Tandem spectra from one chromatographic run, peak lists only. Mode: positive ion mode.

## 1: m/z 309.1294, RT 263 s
83.0848 : 0.14
113.0983 : 0.14
117.0869 : 0.15
123.0826 : 0.14
125.0933 : 0.22
250.1443 : 0.12
252.1641 : 0.13
291.1314 : 0.12
307.1904 : 0.17
309.1299 : 1.00

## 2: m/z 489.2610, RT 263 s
181.1221 : 0.72
189.1147 : 0.94
227.1285 : 0.84
245.1373 : 0.60
301.1658 : 0.67
442.1894 : 0.61
471.2685 : 1.00
473.2100 : 0.66
479.1549 : 0.64
487.2437 : 0.66

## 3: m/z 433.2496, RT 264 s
110.1068 : 0.69
135.0671 : 0.63
167.1018 : 0.67
200.0111 : 0.59
271.1051 : 0.61
321.0990 : 0.76
341.0480 : 0.67
399.2362 : 0.67
410.1892 : 0.61
431.2339 : 1.00

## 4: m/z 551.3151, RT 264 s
101.0561 : 0.33
249.1469 : 0.31
264.1464 : 0.27
265.1442 : 0.41
291.1489 : 0.37
295.1471 : 0.32
393.2188 : 0.32
432.2418 : 0.26
549.2997 : 0.48
551.3199 : 1.00

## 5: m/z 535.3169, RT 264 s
208.0983 : 0.63
233.0754 : 0.63
271.1313 : 0.63
297.1746 : 0.63
387.1967 : 0.65
407.1819 : 0.77
466.4849 : 0.81
489.2514 : 0.71
533.2809 : 1.00
533.3079 : 0.65

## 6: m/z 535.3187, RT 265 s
177.0999 : 0.19
193.0840 : 0.27
215.0642 : 0.22
359.1662 : 0.22
393.1897 : 0.22
419.2411 : 0.33
517.3146 : 0.23
533.2665 : 0.42
533.3100 : 0.56
535.3240 : 1.00

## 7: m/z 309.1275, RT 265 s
99.0793 : 0.22
111.0816 : 0.25
135.1176 : 0.24
143.0909 : 0.19
155.1009 : 0.19
261.0701 : 0.19
273.1855 : 0.21
290.1404 : 0.27
291.1657 : 0.19
309.1319 : 1.00

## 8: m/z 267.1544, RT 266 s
113.0641 : 0.44
147.1171 : 0.45
169.1167 : 0.39
185.0341 : 0.47
189.1745 : 0.37
193.1255 : 0.56
207.1193 : 0.45
241.1394 : 0.51
249.1454 : 1.00
252.1951 : 0.41

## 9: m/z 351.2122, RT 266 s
95.0846 : 0.18
107.0455 : 0.25
183.0802 : 0.20
189.1083 : 0.21
195.0866 : 0.20
201.0902 : 0.24
211.1391 : 0.27
301.0511 : 0.22
349.2008 : 0.34
351.2115 : 1.00

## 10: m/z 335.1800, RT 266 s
133.0925 : 0.19
235.1095 : 0.25
248.1062 : 0.25
264.1126 : 0.20
267.1245 : 0.25
316.1526 : 0.25
324.1341 : 0.24
324.1628 : 0.25
327.1240 : 0.34
335.1815 : 1.00

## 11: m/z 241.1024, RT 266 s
110.0978 : 0.14
174.0937 : 0.15
203.0974 : 0.17
205.1003 : 0.18
214.0806 : 0.17
222.1180 : 0.14
228.1117 : 0.13
235.0637 : 0.15
238.0839 : 0.17
241.1061 : 1.00

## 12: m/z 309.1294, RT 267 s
109.0992 : 0.16
139.0812 : 0.16
151.1185 : 0.16
157.1084 : 0.17
175.0963 : 0.21
267.1506 : 0.20
273.1189 : 0.25
293.2105 : 0.30
307.1876 : 0.26
309.1299 : 1.00

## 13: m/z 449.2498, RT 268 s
189.1171 : 0.58
236.1832 : 0.57
240.1324 : 0.65
249.1338 : 0.71
251.1622 : 0.62
255.1037 : 0.55
391.2130 : 0.57
415.2697 : 0.58
447.2746 : 0.92
449.2501 : 1.00

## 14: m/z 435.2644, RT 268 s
181.0306 : 0.25
267.0798 : 0.23
267.2002 : 0.19
321.1660 : 0.21
399.2214 : 0.20
411.2537 : 0.23
416.2362 : 0.20
424.2294 : 0.21
433.2529 : 0.89
435.2684 : 1.00

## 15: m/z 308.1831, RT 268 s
99.0837 : 0.48
123.0810 : 0.54
140.9999 : 0.63
143.0957 : 0.51
166.9563 : 0.86
174.0942 : 0.51
200.1177 : 0.49
288.1291 : 0.49
289.0949 : 0.48
308.1833 : 1.00

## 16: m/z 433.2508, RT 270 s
113.0600 : 0.77
135.0784 : 0.65
159.0796 : 0.69
171.1013 : 0.69
181.0227 : 0.67
245.1338 : 0.75
252.1607 : 0.73
291.1491 : 0.77
388.1365 : 0.65
389.2162 : 1.00

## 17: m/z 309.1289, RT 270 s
99.0441 : 0.14
113.0939 : 0.14
181.0870 : 0.14
189.1255 : 0.16
211.1714 : 0.17
237.1485 : 0.14
256.1610 : 0.14
293.1131 : 0.15
293.1745 : 0.18
309.1304 : 1.00

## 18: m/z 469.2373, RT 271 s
225.1014 : 0.18
228.1182 : 0.21
265.1045 : 0.22
267.1201 : 0.18
326.1421 : 0.20
374.1401 : 0.19
451.3179 : 0.20
467.2205 : 0.23
467.2638 : 0.42
469.2389 : 1.00

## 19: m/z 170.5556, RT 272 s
124.9905 : 0.32
125.0996 : 0.23
134.0065 : 0.31
141.0377 : 0.46
142.9984 : 1.00
145.0030 : 0.32
157.0639 : 0.07
159.0510 : 0.49
161.0138 : 0.37
161.0649 : 0.48

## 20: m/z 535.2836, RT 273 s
227.0646 : 0.23
243.0450 : 0.20
265.1029 : 1.00
266.1061 : 0.20
295.1916 : 0.29
415.2290 : 0.20
435.2849 : 0.20
515.2894 : 0.30
533.2737 : 0.19
533.3120 : 0.59

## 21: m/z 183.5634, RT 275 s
113.9636 : 0.42
124.9927 : 0.48
137.0922 : 0.25
145.0144 : 0.30
161.0106 : 0.70
163.0284 : 0.28
166.0153 : 0.22
172.0544 : 0.95
181.0618 : 1.00
181.1642 : 0.25

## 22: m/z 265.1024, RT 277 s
135.0807 : 0.04
163.8087 : 0.04
188.0779 : 0.07
203.1435 : 0.05
208.0376 : 0.05
213.2691 : 0.06
231.1211 : 0.04
245.0799 : 0.05
249.1622 : 0.05
265.1056 : 1.00

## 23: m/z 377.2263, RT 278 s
107.0873 : 0.65
159.1176 : 0.71
193.0680 : 0.84
211.0939 : 0.69
222.1222 : 0.69
261.0709 : 0.76
263.1666 : 0.71
283.0815 : 0.69
322.7963 : 0.65
344.1443 : 1.00

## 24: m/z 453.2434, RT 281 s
95.0480 : 0.21
125.0974 : 0.43
173.1207 : 0.22
209.1150 : 0.29
263.1239 : 0.28
263.1627 : 0.27
324.1565 : 0.27
351.2096 : 0.22
451.2644 : 0.48
453.2475 : 1.00

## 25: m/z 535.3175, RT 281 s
184.0695 : 0.27
261.0412 : 0.18
262.1234 : 0.26
265.1006 : 0.22
377.2069 : 0.19
419.2412 : 0.70
518.3226 : 0.21
533.2112 : 0.23
533.3091 : 0.42
535.3211 : 1.00

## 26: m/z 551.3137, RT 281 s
192.0863 : 0.30
219.0780 : 0.31
223.1586 : 0.31
249.1104 : 0.31
309.1637 : 0.33
335.1846 : 0.68
394.2213 : 0.30
549.2974 : 0.90
549.3796 : 0.47
551.3152 : 1.00

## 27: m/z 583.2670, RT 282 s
121.0632 : 0.64
138.0594 : 0.59
144.8710 : 0.55
192.1056 : 0.55
201.0680 : 0.58
267.1539 : 0.63
497.2773 : 0.56
580.3505 : 0.61
581.3022 : 0.86
581.3412 : 1.00

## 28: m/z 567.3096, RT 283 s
151.0747 : 0.18
219.1006 : 0.22
227.0697 : 0.17
251.1217 : 0.49
531.3069 : 0.23
547.3706 : 0.20
565.2545 : 0.21
565.3244 : 0.46
565.3711 : 1.00
565.7662 : 0.18

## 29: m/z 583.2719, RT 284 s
143.1114 : 0.21
153.0863 : 0.18
269.1722 : 0.21
344.1289 : 0.19
377.1938 : 0.25
433.2270 : 0.19
567.3162 : 0.23
581.2856 : 0.28
581.3491 : 0.22
583.2735 : 1.00

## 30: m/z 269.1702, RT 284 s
133.0540 : 0.09
135.0808 : 0.14
153.0913 : 0.08
162.0118 : 0.11
218.1126 : 0.09
223.1298 : 0.73
224.1358 : 0.16
245.0489 : 0.08
250.1850 : 0.09
269.1724 : 1.00

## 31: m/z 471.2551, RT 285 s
95.0870 : 0.20
223.0876 : 0.22
227.1261 : 1.00
228.1339 : 0.41
245.1380 : 0.38
261.1061 : 0.20
314.1353 : 0.23
356.1990 : 0.21
441.6658 : 0.21
453.2525 : 0.48

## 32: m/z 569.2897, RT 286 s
192.0783 : 0.06
211.0935 : 0.06
251.1254 : 0.10
389.2004 : 0.06
535.3504 : 0.06
566.3638 : 0.07
567.2175 : 0.07
567.2548 : 0.09
567.3076 : 0.13
569.2921 : 1.00

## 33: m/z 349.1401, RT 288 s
137.0624 : 0.29
194.0486 : 0.31
235.0984 : 0.30
262.1175 : 0.30
277.1254 : 0.36
301.0900 : 0.37
320.1587 : 0.31
347.1801 : 0.57
347.2246 : 0.47
349.1409 : 1.00

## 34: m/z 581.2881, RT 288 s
123.0428 : 0.19
211.0937 : 0.19
337.1093 : 0.29
349.1979 : 0.30
463.2634 : 0.21
477.2125 : 0.19
578.3299 : 0.26
579.3115 : 0.27
579.3494 : 0.78
581.2924 : 1.00

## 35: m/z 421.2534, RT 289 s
83.0539 : 0.15
161.0652 : 0.23
229.0703 : 0.16
232.1307 : 0.17
333.2025 : 0.20
360.1528 : 0.16
369.1923 : 0.15
403.2500 : 0.20
419.2386 : 0.45
421.2549 : 1.00

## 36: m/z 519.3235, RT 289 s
203.0927 : 0.21
224.1687 : 0.21
227.1633 : 0.26
237.1058 : 0.21
270.1375 : 0.27
282.1339 : 0.24
483.3022 : 0.22
517.2801 : 0.39
517.3094 : 0.36
519.3259 : 1.00

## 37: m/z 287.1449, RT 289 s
110.0712 : 0.13
113.0584 : 1.00
123.0768 : 0.12
157.1192 : 0.12
172.0536 : 0.18
195.0514 : 0.13
197.0870 : 0.16
242.0747 : 0.13
269.1672 : 0.14
269.2091 : 0.24

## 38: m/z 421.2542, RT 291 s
254.1126 : 0.19
276.1581 : 0.14
279.2012 : 0.17
299.1591 : 0.17
355.1212 : 0.17
361.6773 : 0.18
403.2355 : 0.15
419.2045 : 0.34
419.2395 : 0.34
421.2585 : 1.00

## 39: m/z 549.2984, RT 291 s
123.0414 : 0.59
147.0778 : 0.70
265.1439 : 0.97
337.1059 : 0.81
349.2090 : 1.00
365.2234 : 0.75
373.2229 : 0.94
409.2254 : 0.64
547.3052 : 0.98
547.3413 : 0.67

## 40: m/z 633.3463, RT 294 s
221.1262 : 0.64
227.1255 : 0.86
267.1316 : 0.72
337.0901 : 0.76
393.2293 : 0.64
427.2327 : 0.64
575.3225 : 0.66
600.1757 : 0.66
615.3148 : 0.78
631.3730 : 1.00

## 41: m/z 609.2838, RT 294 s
183.1058 : 0.13
307.1595 : 0.08
325.1812 : 0.09
423.2066 : 0.11
581.2900 : 0.08
591.3410 : 0.10
606.3891 : 0.08
607.3122 : 0.14
607.3671 : 0.09
609.2858 : 1.00

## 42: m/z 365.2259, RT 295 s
133.0652 : 0.24
206.0802 : 0.24
229.1150 : 0.25
243.1164 : 0.31
257.0443 : 0.26
273.1444 : 0.31
339.1520 : 0.26
348.2154 : 0.26
351.0604 : 0.26
365.2275 : 1.00

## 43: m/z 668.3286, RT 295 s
123.0412 : 0.30
209.0814 : 0.30
267.1545 : 0.45
311.0750 : 0.33
420.9297 : 0.32
455.1933 : 0.33
466.2384 : 0.30
497.2198 : 0.40
612.7158 : 0.30
668.3326 : 1.00

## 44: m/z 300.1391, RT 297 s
107.0870 : 0.25
129.0551 : 0.28
157.0874 : 0.31
173.1311 : 0.31
227.0726 : 0.42
229.1029 : 0.42
231.0533 : 0.42
249.0752 : 0.35
267.0843 : 0.28
300.1432 : 1.00

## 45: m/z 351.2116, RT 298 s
114.0658 : 0.22
179.1037 : 0.28
193.0840 : 0.23
243.0977 : 0.26
250.1247 : 0.22
277.0485 : 0.22
300.0989 : 0.25
323.0995 : 0.23
349.1982 : 0.33
351.2149 : 1.00

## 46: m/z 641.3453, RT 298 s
167.1156 : 0.30
203.0794 : 0.28
231.0058 : 0.26
233.0838 : 0.46
245.1358 : 0.38
308.0581 : 0.26
535.2806 : 0.33
623.3265 : 0.56
639.3676 : 0.27
641.3464 : 1.00

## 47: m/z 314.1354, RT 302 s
125.0964 : 0.32
149.0586 : 0.41
189.1103 : 0.52
213.0439 : 0.37
231.0523 : 0.62
245.0687 : 0.58
249.0624 : 0.55
263.0829 : 0.97
277.2129 : 0.35
314.1377 : 1.00

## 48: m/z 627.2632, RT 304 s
99.0493 : 0.37
227.0587 : 0.40
245.0698 : 0.47
332.2342 : 0.34
453.1759 : 0.35
593.3315 : 0.33
623.2957 : 0.40
624.3131 : 0.47
625.3199 : 0.74
627.2693 : 1.00

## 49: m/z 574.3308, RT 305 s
93.0722 : 0.48
155.1134 : 0.58
173.1155 : 0.68
187.0333 : 0.51
227.1284 : 1.00
245.1121 : 0.59
399.2380 : 0.67
415.2130 : 0.56
455.2700 : 0.65
459.2346 : 0.54

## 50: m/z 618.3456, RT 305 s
189.1170 : 0.75
335.2167 : 0.74
379.2047 : 0.65
407.2369 : 0.69
414.2234 : 0.74
415.2235 : 0.76
423.2494 : 0.68
583.3149 : 1.00
615.3533 : 0.81
618.3536 : 1.00

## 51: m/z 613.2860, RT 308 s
227.0557 : 0.11
227.1263 : 0.20
263.0858 : 0.12
301.0875 : 0.16
363.2699 : 0.10
425.1865 : 0.25
453.1839 : 0.10
594.3578 : 0.10
611.3395 : 0.30
613.2908 : 1.00

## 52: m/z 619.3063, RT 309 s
161.1335 : 0.33
227.1243 : 0.41
252.1103 : 0.40
517.3123 : 0.35
599.3065 : 0.40
599.3477 : 0.38
617.3336 : 1.00
617.3457 : 0.36
617.3629 : 0.35
619.3016 : 0.50

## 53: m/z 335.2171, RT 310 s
123.0788 : 0.80
167.0051 : 0.93
189.1155 : 0.76
190.2033 : 1.00
196.1206 : 0.64
210.1051 : 0.71
243.2129 : 0.67
263.1241 : 0.64
264.0876 : 0.80
315.1418 : 0.89

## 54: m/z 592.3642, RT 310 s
99.0809 : 0.71
119.0885 : 0.73
195.0790 : 0.71
311.2369 : 0.71
335.2227 : 1.00
337.1042 : 0.86
387.2288 : 0.94
387.6814 : 0.75
575.3258 : 0.73
589.7668 : 0.71

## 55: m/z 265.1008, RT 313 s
105.0769 : 1.00
161.0548 : 0.84
171.1220 : 0.87
177.1264 : 0.61
177.1582 : 0.50
237.0746 : 0.47
244.0582 : 0.47
247.1699 : 0.74
249.2092 : 0.68
259.0630 : 0.47

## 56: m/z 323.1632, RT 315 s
93.0570 : 0.22
151.0762 : 0.36
154.0762 : 0.25
176.0855 : 0.44
188.0864 : 0.28
207.1026 : 0.22
225.1269 : 0.23
321.1131 : 0.27
321.2416 : 0.29
323.1643 : 1.00

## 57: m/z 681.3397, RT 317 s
128.1227 : 0.28
184.0750 : 0.33
245.0678 : 0.35
254.1699 : 0.27
279.0583 : 0.34
305.1194 : 0.39
367.2042 : 0.31
678.4258 : 0.29
679.4282 : 0.45
681.3487 : 1.00

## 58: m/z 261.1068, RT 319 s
107.0891 : 0.38
113.0599 : 0.45
127.0742 : 0.27
128.1135 : 0.22
149.0841 : 0.20
167.1080 : 0.28
181.0601 : 0.25
243.2035 : 0.28
248.1289 : 0.28
261.1102 : 1.00

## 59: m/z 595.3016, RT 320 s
278.1671 : 0.27
289.1714 : 0.25
307.0632 : 0.23
379.2000 : 0.22
379.2349 : 0.23
382.1102 : 0.22
458.2056 : 0.22
593.3350 : 0.38
593.3420 : 0.52
595.3060 : 1.00

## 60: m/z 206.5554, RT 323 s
105.0336 : 1.00
105.0770 : 0.09
108.9748 : 0.09
119.0081 : 0.11
137.0156 : 0.08
148.1204 : 0.08
160.9900 : 0.25
179.0022 : 0.08
195.0493 : 0.25
197.0117 : 0.50

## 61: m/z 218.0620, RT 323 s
105.0336 : 1.00
106.0351 : 0.17
160.9892 : 0.18
179.0022 : 0.24
195.0486 : 0.09
197.0110 : 0.22
204.0540 : 0.22
207.8222 : 0.11
214.8220 : 0.10
215.0232 : 0.49

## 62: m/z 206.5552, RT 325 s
95.0808 : 0.08
105.0323 : 1.00
105.1114 : 0.06
160.9899 : 0.37
165.1236 : 0.08
178.9982 : 0.39
195.0507 : 0.13
196.9493 : 0.09
197.0103 : 0.25
204.0533 : 0.11

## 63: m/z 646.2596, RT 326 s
149.0593 : 0.52
315.1214 : 0.33
316.1226 : 0.05
332.1487 : 0.06
335.2195 : 0.04
337.1035 : 1.00

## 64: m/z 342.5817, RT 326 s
105.0335 : 1.00
123.0785 : 0.20
149.0593 : 0.57
217.0485 : 0.24
230.9964 : 0.22
239.0002 : 0.24
267.0121 : 0.45
283.0272 : 0.66
284.0216 : 0.20
285.0247 : 0.30

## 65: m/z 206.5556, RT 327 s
81.0335 : 0.16
105.0074 : 0.06
105.0326 : 1.00
105.0666 : 0.14
108.9559 : 0.11
134.9879 : 0.12
160.9898 : 0.25
179.0013 : 0.15
195.0563 : 0.10
196.9986 : 0.22

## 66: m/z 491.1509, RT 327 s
105.0312 : 0.37
233.2357 : 0.23
305.1880 : 0.21
334.0941 : 1.00
337.1777 : 0.26
475.0600 : 0.23
475.1082 : 0.26
475.3372 : 0.22
483.2422 : 0.21
488.7035 : 0.22

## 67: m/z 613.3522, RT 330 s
201.1363 : 0.38
213.1081 : 0.36
223.1353 : 0.37
227.1274 : 1.00
283.1536 : 0.57
387.2417 : 0.38
427.2436 : 0.47
454.2600 : 0.47
611.3226 : 0.60
613.3582 : 0.47

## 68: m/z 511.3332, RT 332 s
100.0453 : 0.19
165.1288 : 0.20
326.6816 : 0.28
344.0728 : 0.21
349.2824 : 0.19
364.1841 : 0.18
394.6758 : 0.25
457.3793 : 0.20
467.2594 : 0.51
511.3376 : 1.00

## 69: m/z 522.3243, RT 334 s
149.0611 : 0.49
150.0608 : 0.27
157.1239 : 0.30
184.0738 : 1.00
219.2137 : 0.35
241.1055 : 0.46
354.6631 : 0.29
519.2969 : 0.33
520.3322 : 0.46
520.3634 : 0.43

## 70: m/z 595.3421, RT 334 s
111.0489 : 0.57
193.0897 : 0.49
250.0809 : 0.49
275.1216 : 0.61
281.1342 : 0.49
330.1757 : 0.47
587.2449 : 0.59
593.2808 : 0.60
593.3392 : 0.74
595.3411 : 1.00

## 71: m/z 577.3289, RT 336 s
125.0998 : 0.74
223.1083 : 0.71
261.0996 : 0.62
263.1823 : 0.62
293.1335 : 0.84
337.1041 : 0.69
399.2315 : 1.00
509.3094 : 0.62
575.3205 : 0.80
577.3256 : 0.90

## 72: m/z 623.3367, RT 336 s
171.1016 : 0.09
187.0936 : 0.09
197.0452 : 0.09
203.1438 : 0.08
435.2335 : 0.11
437.2155 : 0.15
446.2062 : 0.10
620.3849 : 0.11
621.3561 : 0.11
623.3361 : 1.00

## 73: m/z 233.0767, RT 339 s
101.0220 : 0.20
109.1018 : 0.25
115.0850 : 0.13
226.9983 : 0.12
233.0798 : 1.00

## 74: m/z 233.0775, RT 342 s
119.0535 : 0.17
128.9487 : 0.15
211.0787 : 0.15
217.1925 : 0.22
233.0760 : 1.00

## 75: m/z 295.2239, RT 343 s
117.0650 : 0.27
119.0535 : 0.23
121.0610 : 0.21
127.1145 : 0.27
127.1459 : 0.21
136.1101 : 0.36
150.9964 : 0.21
267.1739 : 0.26
284.1236 : 0.26
295.2202 : 1.00

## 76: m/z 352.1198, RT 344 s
83.0521 : 0.67
123.1209 : 0.84
149.1329 : 0.74
201.1757 : 1.00
227.1122 : 0.70
279.1911 : 0.81
326.8876 : 0.74
335.2601 : 0.74
344.1143 : 0.70
352.1197 : 0.84

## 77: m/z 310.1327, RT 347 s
84.0898 : 0.20
119.0907 : 0.21
165.0867 : 0.22
166.0928 : 0.22
179.0987 : 0.18
193.1191 : 0.39
228.8983 : 0.19
291.1957 : 0.51
295.1624 : 0.18
310.1366 : 1.00

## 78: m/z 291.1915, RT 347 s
99.0778 : 0.23
107.0912 : 0.35
147.1163 : 0.29
151.0970 : 0.21
163.1137 : 0.20
165.0933 : 0.21
168.1730 : 0.21
172.0561 : 0.27
289.1443 : 0.22
291.1933 : 1.00

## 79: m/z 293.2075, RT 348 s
113.0600 : 0.20
121.0678 : 0.23
135.1155 : 0.21
189.0926 : 0.15
199.1021 : 0.15
253.1198 : 0.22
275.2023 : 0.20
276.8997 : 0.26
277.2180 : 0.18
293.2072 : 1.00

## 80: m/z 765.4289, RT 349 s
227.1255 : 0.37
238.0903 : 0.22
392.6921 : 0.23
481.2872 : 0.30
573.2986 : 0.23
685.9169 : 0.24
762.3929 : 0.23
763.4114 : 0.24
763.4905 : 0.23
765.4379 : 1.00

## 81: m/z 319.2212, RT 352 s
123.0940 : 0.16
145.0268 : 0.17
181.1000 : 0.17
200.0667 : 0.21
215.0523 : 0.17
265.1043 : 0.17
267.2193 : 0.19
301.2097 : 0.16
317.1631 : 0.26
319.2238 : 1.00

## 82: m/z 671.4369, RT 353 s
163.1031 : 0.28
189.1113 : 0.19
245.0726 : 0.21
305.1427 : 0.21
317.1702 : 0.29
365.1340 : 0.24
661.7865 : 0.22
668.3934 : 0.34
669.3420 : 0.20
671.4468 : 1.00

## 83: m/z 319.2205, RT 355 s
89.0288 : 0.18
105.0227 : 0.18
130.9990 : 0.13
147.1187 : 0.14
155.1035 : 0.12
191.1024 : 0.15
223.1052 : 0.17
301.2077 : 0.31
302.2150 : 0.24
319.2238 : 1.00

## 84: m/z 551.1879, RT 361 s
125.0910 : 0.22
149.0598 : 0.49
149.9903 : 0.22
151.0654 : 0.21
193.0863 : 1.00
223.0848 : 0.25
269.1804 : 0.22
435.2195 : 0.36
549.3051 : 0.25
549.3458 : 0.23

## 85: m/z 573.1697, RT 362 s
179.1093 : 0.18
187.1096 : 0.24
305.1781 : 0.19
313.2686 : 0.22
329.3043 : 0.18
365.1336 : 0.53
369.2399 : 0.21
440.6992 : 0.18
529.9315 : 0.18
573.1762 : 1.00

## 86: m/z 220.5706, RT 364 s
105.0328 : 0.97
106.0375 : 0.19
149.0085 : 0.11
160.9949 : 0.12
178.9992 : 0.27
180.0402 : 0.12
197.0099 : 0.29
209.0630 : 0.34
215.0213 : 1.00
215.0534 : 0.15

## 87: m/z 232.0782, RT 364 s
105.0327 : 1.00
106.0377 : 0.49
160.9901 : 0.32
178.9978 : 0.24
197.0085 : 0.38
204.0267 : 0.12
209.0653 : 0.43
210.0671 : 0.12
215.0222 : 0.74
218.0668 : 0.15

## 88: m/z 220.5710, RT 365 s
105.0334 : 1.00
106.0375 : 0.17
160.9910 : 0.27
178.9981 : 0.12
191.0418 : 0.10
197.0135 : 0.25
209.0659 : 0.22
215.0215 : 0.75
216.0291 : 0.10
218.0725 : 0.18

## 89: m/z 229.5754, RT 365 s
105.0327 : 1.00
160.9942 : 0.25
179.0008 : 0.50
197.0094 : 0.24
209.0654 : 0.39
211.0645 : 0.26
211.9971 : 0.24
215.0231 : 0.52
218.0682 : 0.48
221.0722 : 0.24

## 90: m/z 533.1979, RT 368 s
105.0311 : 0.20
163.0718 : 0.42
247.1667 : 0.20
362.1281 : 1.00
377.2515 : 0.25
399.1087 : 0.51
445.7257 : 0.24
503.0765 : 0.23
503.1438 : 0.67
531.2819 : 0.26

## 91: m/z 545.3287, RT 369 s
125.0945 : 0.49
213.1167 : 0.33
227.1321 : 0.45
245.0796 : 0.35
357.2240 : 0.51
371.2393 : 0.62
383.2109 : 0.36
401.2163 : 1.00
527.3245 : 0.46
543.3276 : 0.35

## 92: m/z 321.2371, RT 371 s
173.0916 : 0.25
176.9857 : 0.24
191.1047 : 0.22
200.1511 : 0.20
229.1146 : 0.31
249.1867 : 0.35
263.1784 : 0.32
263.2204 : 0.25
317.1913 : 0.22
321.2412 : 1.00

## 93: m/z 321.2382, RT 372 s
139.1051 : 0.24
145.8147 : 0.15
183.1184 : 0.19
197.1873 : 0.28
253.0466 : 0.17
263.2466 : 0.19
289.2050 : 0.22
303.2362 : 0.22
319.2136 : 0.26
321.2426 : 1.00

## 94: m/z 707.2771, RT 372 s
133.0927 : 0.19
139.1121 : 0.14
225.1503 : 0.15
273.1872 : 0.15
363.2387 : 0.15
365.1345 : 1.00
535.3268 : 0.16
704.3991 : 0.17
705.4257 : 0.31
705.4967 : 0.15

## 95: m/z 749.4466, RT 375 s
115.0742 : 0.11
287.1667 : 0.12
291.2307 : 0.15
305.2164 : 0.11
407.2071 : 0.12
451.2340 : 0.11
479.7953 : 0.12
737.4052 : 0.11
747.4196 : 0.11
749.4448 : 1.00

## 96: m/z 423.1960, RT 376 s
161.0827 : 0.17
175.1469 : 0.16
181.0815 : 0.16
240.1479 : 0.15
301.2042 : 0.20
343.1800 : 0.18
366.1369 : 0.17
367.1344 : 0.23
421.1711 : 0.17
423.2002 : 1.00

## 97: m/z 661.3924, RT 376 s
223.1317 : 0.10
229.1272 : 0.09
243.1228 : 0.12
365.1295 : 0.09
452.2412 : 0.11
552.2912 : 0.10
650.4037 : 0.10
658.9136 : 0.09
659.3994 : 0.09
661.3962 : 1.00

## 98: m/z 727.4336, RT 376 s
139.0746 : 0.32
164.0789 : 0.25
227.1289 : 0.30
469.3513 : 0.41
527.7423 : 0.29
535.3149 : 0.26
692.4481 : 0.25
724.4587 : 0.31
725.4427 : 0.28
727.4283 : 1.00

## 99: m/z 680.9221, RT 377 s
133.0875 : 0.51
205.1238 : 0.57
247.2043 : 0.86
291.2377 : 0.57
365.1413 : 0.65
437.3382 : 0.57
512.2662 : 0.55
677.4067 : 0.85
679.3813 : 1.00
680.9315 : 0.56

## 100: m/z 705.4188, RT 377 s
221.1433 : 0.21
247.2169 : 0.17
291.2364 : 0.23
322.2520 : 0.18
423.1991 : 0.17
451.2326 : 0.20
702.4604 : 0.21
702.9526 : 0.36
703.9073 : 0.17
705.4209 : 1.00

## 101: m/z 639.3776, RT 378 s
177.1117 : 0.25
223.1411 : 0.30
225.0968 : 0.27
301.1422 : 0.28
334.2158 : 0.23
397.2565 : 0.20
491.2791 : 0.21
567.3030 : 0.27
637.3704 : 0.43
639.3834 : 1.00

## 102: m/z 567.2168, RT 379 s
235.1382 : 0.10
242.1151 : 0.07
301.1045 : 0.07
339.1602 : 0.07
347.1145 : 0.08
445.1838 : 0.22
488.7756 : 0.07
565.3387 : 0.07
565.3750 : 0.09
567.2229 : 1.00

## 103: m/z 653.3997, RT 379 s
155.1459 : 0.21
184.0740 : 0.98
185.0765 : 0.25
249.1783 : 0.17
337.1059 : 0.19
465.3030 : 0.22
609.3676 : 0.21
650.4696 : 0.20
651.4305 : 0.21
653.4047 : 1.00

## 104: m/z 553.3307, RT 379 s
135.0763 : 0.15
148.0382 : 0.14
191.1413 : 0.14
215.1377 : 0.16
263.0760 : 0.19
387.7643 : 0.17
441.7311 : 0.16
549.6885 : 0.15
551.3298 : 1.00
553.3349 : 0.39

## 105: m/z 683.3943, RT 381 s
199.1023 : 0.36
201.1080 : 0.40
229.1215 : 0.35
286.1049 : 0.47
294.1610 : 0.43
457.3466 : 0.39
471.3100 : 0.37
637.3607 : 1.00
672.4152 : 0.43
681.4336 : 0.60

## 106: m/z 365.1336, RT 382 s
95.0501 : 0.25
113.0962 : 0.40
227.1004 : 0.24
241.0781 : 0.26
269.1706 : 0.24
272.1520 : 0.28
276.1517 : 0.24
349.1720 : 0.23
363.2529 : 0.38
365.1346 : 1.00

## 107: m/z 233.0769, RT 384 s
179.1197 : 0.08
215.1956 : 0.09
217.1046 : 0.21
233.0785 : 1.00

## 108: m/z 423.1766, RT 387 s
93.0685 : 0.16
125.1266 : 0.15
152.9731 : 0.14
225.1597 : 0.17
280.1604 : 0.16
284.0873 : 0.14
360.1375 : 0.14
388.2937 : 0.14
408.3396 : 0.19
423.1767 : 1.00

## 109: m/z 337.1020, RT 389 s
123.0417 : 0.11
151.0999 : 0.10
177.9896 : 0.09
189.0056 : 0.09
246.0388 : 0.12
251.0937 : 0.15
271.1547 : 0.11
291.1976 : 0.10
318.1693 : 0.10
337.1065 : 1.00

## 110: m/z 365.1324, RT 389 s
141.1519 : 0.28
144.0388 : 0.34
195.1158 : 0.28
210.1289 : 0.29
213.0489 : 0.48
221.1323 : 0.27
329.2533 : 0.29
343.2034 : 0.25
363.2538 : 0.41
365.1378 : 1.00

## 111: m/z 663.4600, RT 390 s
184.0743 : 0.38
184.0988 : 0.12
193.0987 : 0.14
254.1799 : 0.11
426.2392 : 0.12
545.3412 : 0.12
661.3189 : 0.11
661.3813 : 0.14
661.4407 : 0.26
663.4648 : 1.00

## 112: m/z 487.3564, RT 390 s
97.0567 : 0.16
173.1370 : 0.18
225.1033 : 0.17
300.2174 : 0.20
316.1936 : 0.21
348.1944 : 0.16
481.2328 : 0.20
485.3248 : 0.21
485.3421 : 0.20
487.3622 : 1.00

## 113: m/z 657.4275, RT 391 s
167.1034 : 1.00
183.0787 : 0.67
189.1130 : 0.77
227.1277 : 0.68
451.3241 : 0.90
452.3315 : 0.77
453.3333 : 0.73
639.4327 : 0.83
640.4290 : 0.73
655.4555 : 0.73

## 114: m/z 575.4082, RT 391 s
91.0528 : 0.11
99.0444 : 0.09
111.1164 : 0.16
163.0740 : 0.13
167.1445 : 0.14
183.1245 : 0.09
421.2623 : 0.11
573.3527 : 0.12
573.4030 : 0.12
575.4162 : 1.00

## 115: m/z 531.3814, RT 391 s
87.0428 : 0.14
89.0591 : 0.15
220.1324 : 0.17
227.1269 : 0.15
235.2057 : 0.15
287.2046 : 0.21
307.1896 : 0.14
489.4986 : 0.17
529.3752 : 0.29
531.3870 : 1.00

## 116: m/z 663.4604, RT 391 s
107.0831 : 0.04
335.2326 : 0.06
365.2578 : 0.07
367.2857 : 0.12
403.2650 : 0.04
407.2041 : 0.05
455.3580 : 0.05
643.3934 : 0.06
661.4100 : 0.05
663.4673 : 1.00

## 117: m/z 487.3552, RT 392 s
133.0839 : 0.10
237.0751 : 0.11
313.2798 : 0.14
375.2552 : 0.11
379.2430 : 0.10
442.2145 : 0.10
453.2716 : 0.11
470.0356 : 0.11
485.3480 : 0.22
487.3617 : 1.00

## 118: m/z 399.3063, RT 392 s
113.0559 : 0.14
121.1052 : 0.21
177.1162 : 0.15
203.0161 : 0.16
223.0699 : 0.15
365.1892 : 0.17
386.2011 : 0.17
397.2940 : 0.16
397.4117 : 0.15
399.3081 : 1.00

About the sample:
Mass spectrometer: maXis
Sample: run type: blank; method: reverse phase C18, positive ESI, Maxis Impact II
Data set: Lululemon clothes study
Tags: clothes, beauty
